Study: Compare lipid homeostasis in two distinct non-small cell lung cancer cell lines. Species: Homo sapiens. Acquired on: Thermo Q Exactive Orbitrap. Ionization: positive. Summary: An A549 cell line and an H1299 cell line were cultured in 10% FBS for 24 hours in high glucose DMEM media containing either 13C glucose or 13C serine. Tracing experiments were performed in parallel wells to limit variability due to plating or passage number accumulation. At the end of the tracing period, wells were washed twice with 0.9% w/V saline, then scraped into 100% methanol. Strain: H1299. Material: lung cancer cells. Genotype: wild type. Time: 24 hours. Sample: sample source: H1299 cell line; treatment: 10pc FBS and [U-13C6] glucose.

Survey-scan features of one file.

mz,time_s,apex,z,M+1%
652.6455,804,3.9e5,-,-
557.5827,804,3.9e5,-,-
844.5966,804,3.8e5,-,-
564.6065,804,3.5e5,-,-
550.5596,805,2.7e6,1,44
548.5528,805,2.5e6,1,55
546.5462,805,1.8e6,1,57
842.6278,805,1.5e6,-,-
524.5221,805,7.1e5,-,-
541.5790,805,7.1e5,-,-
558.5863,805,6.8e5,-,-
525.5258,805,6.4e5,-,-
637.5949,805,6.2e5,-,-
556.5794,805,6.2e5,-,-
562.5997,805,5.8e5,1,55
648.6319,805,5.7e5,-,-
650.6388,805,5.5e5,-,-
736.6091,805,5.3e5,-,-
555.5764,805,5.3e5,-,-
647.6290,805,4.8e5,-,-
561.5967,805,4.4e5,-,-
737.6253,805,3.6e5,-,-
641.6086,805,3.6e5,-,-
1560.1781,805,3.5e5,-,-
644.6184,805,3.0e5,-,-
528.5356,805,3.1e6,-,-
847.6444,805,2.2e6,-,-
529.5389,805,1.8e6,-,-
542.5826,805,1.2e6,1,50
536.5625,805,1.2e6,1,53
527.5322,805,1.1e6,-,-
544.5395,805,1.1e6,-,-
856.5826,805,9.9e5,-,-
743.6461,805,9.0e5,1,57
636.5918,805,8.0e5,-,-
560.5930,805,7.3e5,-,-
545.5430,805,6.5e5,-,-
649.6354,805,4.9e5,-,-
560.5013,805,4.6e5,-,-
645.6220,805,4.4e5,-,-
807.6623,805,3.1e5,-,-
643.6155,805,3.0e5,-,-
820.5851,806,2.0e6,1,56
849.6513,806,2.0e6,1,70
544.5892,806,8.8e5,1,40
539.5724,806,8.2e5,-,-
542.5326,806,4.4e5,-,-
843.5937,806,4.3e5,-,-
940.6822,806,4.2e5,-,-
664.5280,806,4.0e5,-,-
700.5727,806,3.8e5,-,-
823.5951,806,9.4e5,-,-
752.5712,806,7.0e5,-,-
915.6396,806,3.6e5,-,-
733.5476,807,2.0e6,-,-
830.5906,807,3.5e5,1,65
795.5651,807,1.5e6,1,51
911.6271,807,1.4e6,1,53
908.6174,807,9.5e5,1,59
974.9248,807,9.1e5,-,-
781.5475,807,8.5e5,1,43
687.5639,807,4.4e5,-,-
762.5437,807,3.6e5,-,-
551.5033,807,3.3e5,-,-
1517.1909,807,3.1e5,-,-
1582.2113,807,3.0e5,-,-
770.5100,808,2.2e6,1,50
778.5378,808,1.9e6,1,60
842.5913,808,8.7e5,-,-
773.5202,808,7.7e5,1,57
992.9857,808,3.3e5,-,-
830.6360,808,7.4e5,1,80
974.7508,808,6.6e5,1,71
1486.1914,808,4.9e5,1,121
731.6196,809,9.9e5,-,-
815.9918,809,7.5e5,2,94
1491.2098,809,6.8e5,1,95
1479.1685,809,5.8e5,1,64
1502.2469,809,5.1e5,1,86
1520.1995,809,4.1e5,1,70
700.5494,809,3.3e5,-,-
1339.8833,809,3.0e5,-,-
1195.8226,810,1.4e6,1,45
670.4453,810,6.3e5,2,74
776.5722,810,5.5e5,-,-
1177.8312,810,4.8e5,1,80
1483.1820,810,4.5e5,1,143
601.4865,810,3.4e5,-,-
826.9840,810,3.1e5,-,-
692.5227,810,1.8e6,1,46
800.5984,810,1.4e6,1,42
657.2354,810,1.0e6,1,33
788.5594,810,7.7e5,1,49
774.5655,810,6.1e5,-,-
714.5919,810,4.5e5,-,-
695.5322,811,3.4e5,-,-
663.2553,811,3.0e5,-,-
704.5591,811,2.9e6,1,45
884.6168,811,2.5e6,1,60
1194.8189,811,1.9e6,-,-
